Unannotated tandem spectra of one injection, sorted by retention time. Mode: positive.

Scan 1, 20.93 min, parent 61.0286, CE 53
{"mz_array": [61.0401,61.0846], "intensity_array": [1000,12]}

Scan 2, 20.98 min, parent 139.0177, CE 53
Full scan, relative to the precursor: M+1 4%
{"mz_array": [55.4251,57.4383,60.1858,60.2863,63.6424,65.9476,75.0164,94.5499,95.5831,102.1939,102.7184,104.9148], "intensity_array": [583,668,738,736,1000,695,708,735,829,717,677,970]}

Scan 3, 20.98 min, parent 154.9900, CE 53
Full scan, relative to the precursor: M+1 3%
{"mz_array": [54.5639,72.9374,73.1993,114.0919,132.4209], "intensity_array": [500,675,632,1000,668]}

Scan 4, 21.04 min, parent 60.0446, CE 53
{"mz_array": [60.0448,60.0561,60.0812], "intensity_array": [224,1000,255]}

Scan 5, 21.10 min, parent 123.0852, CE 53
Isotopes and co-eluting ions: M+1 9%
{"mz_array": [63.0212,76.0920,78.9013,80.0497,95.0683,95.9589,96.0449], "intensity_array": [338,392,376,951,386,449,1000]}

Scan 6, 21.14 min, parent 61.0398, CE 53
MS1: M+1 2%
{"mz_array": [61.0401,61.0846], "intensity_array": [1000,19]}

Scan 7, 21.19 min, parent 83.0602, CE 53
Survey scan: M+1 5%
{"mz_array": [56.0499], "intensity_array": [1000]}

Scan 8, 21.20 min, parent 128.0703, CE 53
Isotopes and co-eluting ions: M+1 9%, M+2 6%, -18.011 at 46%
{"mz_array": [55.0547,82.0653,88.0666,128.0712], "intensity_array": [629,1000,152,506]}

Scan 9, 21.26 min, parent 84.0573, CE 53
{"mz_array": [56.0500,57.9122], "intensity_array": [1000,137]}

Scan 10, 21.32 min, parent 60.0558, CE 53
{"mz_array": [60.0449,60.0561,60.0812], "intensity_array": [222,1000,239]}

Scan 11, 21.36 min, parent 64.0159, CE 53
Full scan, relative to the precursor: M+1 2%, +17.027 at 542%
{"mz_array": [64.0184], "intensity_array": [1000]}

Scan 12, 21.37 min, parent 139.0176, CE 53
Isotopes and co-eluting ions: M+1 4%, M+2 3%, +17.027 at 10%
{"mz_array": [52.5298,56.9653,59.8744,67.2402,75.2608,86.2862,88.5797,92.1101,133.5262], "intensity_array": [643,968,840,696,850,815,837,929,1000]}

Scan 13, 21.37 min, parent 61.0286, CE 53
{"mz_array": [61.0401,61.0846], "intensity_array": [1000,16]}

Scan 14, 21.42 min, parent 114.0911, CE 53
{"mz_array": [86.0714,114.0914], "intensity_array": [135,1000]}

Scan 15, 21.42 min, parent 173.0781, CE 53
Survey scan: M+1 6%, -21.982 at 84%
{"mz_array": [60.9358,71.0081,86.0966,86.9515,117.8439,173.0793], "intensity_array": [398,381,793,472,473,1000]}

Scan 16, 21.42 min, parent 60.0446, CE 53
{"mz_array": [60.0448,60.0561,60.0812], "intensity_array": [222,1000,256]}

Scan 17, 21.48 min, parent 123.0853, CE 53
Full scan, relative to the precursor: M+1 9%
{"mz_array": [53.0392,59.0681,80.0497,96.0447], "intensity_array": [384,336,837,1000]}

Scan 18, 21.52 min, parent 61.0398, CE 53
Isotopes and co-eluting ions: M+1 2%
{"mz_array": [53.9611,61.0401], "intensity_array": [10,1000]}

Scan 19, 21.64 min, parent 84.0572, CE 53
{"mz_array": [54.0479,56.0499,57.0125], "intensity_array": [142,1000,163]}

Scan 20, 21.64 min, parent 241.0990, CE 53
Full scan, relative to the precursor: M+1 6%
{"mz_array": [89.0389,117.0650,127.0046,127.0126,127.0209,128.0160,143.8470,166.0332,195.7645,241.1009], "intensity_array": [135,118,187,961,127,1000,111,143,124,439]}

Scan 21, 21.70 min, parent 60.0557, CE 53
{"mz_array": [60.0448,60.0561,60.0812], "intensity_array": [219,1000,236]}

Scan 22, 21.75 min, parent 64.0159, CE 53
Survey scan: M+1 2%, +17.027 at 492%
{"mz_array": [50.7459,51.2375,55.6482], "intensity_array": [1000,882,961]}

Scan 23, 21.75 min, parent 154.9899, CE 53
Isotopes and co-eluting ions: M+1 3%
{"mz_array": [72.9372,83.9110,137.0965], "intensity_array": [834,1000,805]}

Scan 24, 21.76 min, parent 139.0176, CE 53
{"mz_array": [76.1406,98.8420,105.5942], "intensity_array": [786,853,1000]}

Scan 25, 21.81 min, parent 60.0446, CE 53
{"mz_array": [60.0448,60.0561,60.0812], "intensity_array": [212,1000,262]}

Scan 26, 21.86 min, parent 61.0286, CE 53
{"mz_array": [61.0401,61.0847], "intensity_array": [1000,14]}

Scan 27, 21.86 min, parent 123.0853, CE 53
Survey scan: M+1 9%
{"mz_array": [51.0619,77.0914,80.0498,96.0448,119.0373], "intensity_array": [274,484,842,1000,324]}

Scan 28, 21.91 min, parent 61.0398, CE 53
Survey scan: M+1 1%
{"mz_array": [51.1694,61.0401], "intensity_array": [10,1000]}

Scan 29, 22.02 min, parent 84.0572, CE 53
{"mz_array": [56.0500,67.9020,75.9292], "intensity_array": [1000,199,238]}

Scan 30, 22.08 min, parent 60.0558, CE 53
{"mz_array": [60.0448,60.0561,60.0812], "intensity_array": [211,1000,221]}

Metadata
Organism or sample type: Rattus norvegicus
Instrument: Thermo Q Exactive Orbitrap
Study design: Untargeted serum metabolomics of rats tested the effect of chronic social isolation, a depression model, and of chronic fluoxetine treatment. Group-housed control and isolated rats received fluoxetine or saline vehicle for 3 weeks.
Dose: 15 mg/kg/day
Health: control (group housed)
Time: 3 weeks treatment
Material: serum
Treatment: fluoxetine
Title: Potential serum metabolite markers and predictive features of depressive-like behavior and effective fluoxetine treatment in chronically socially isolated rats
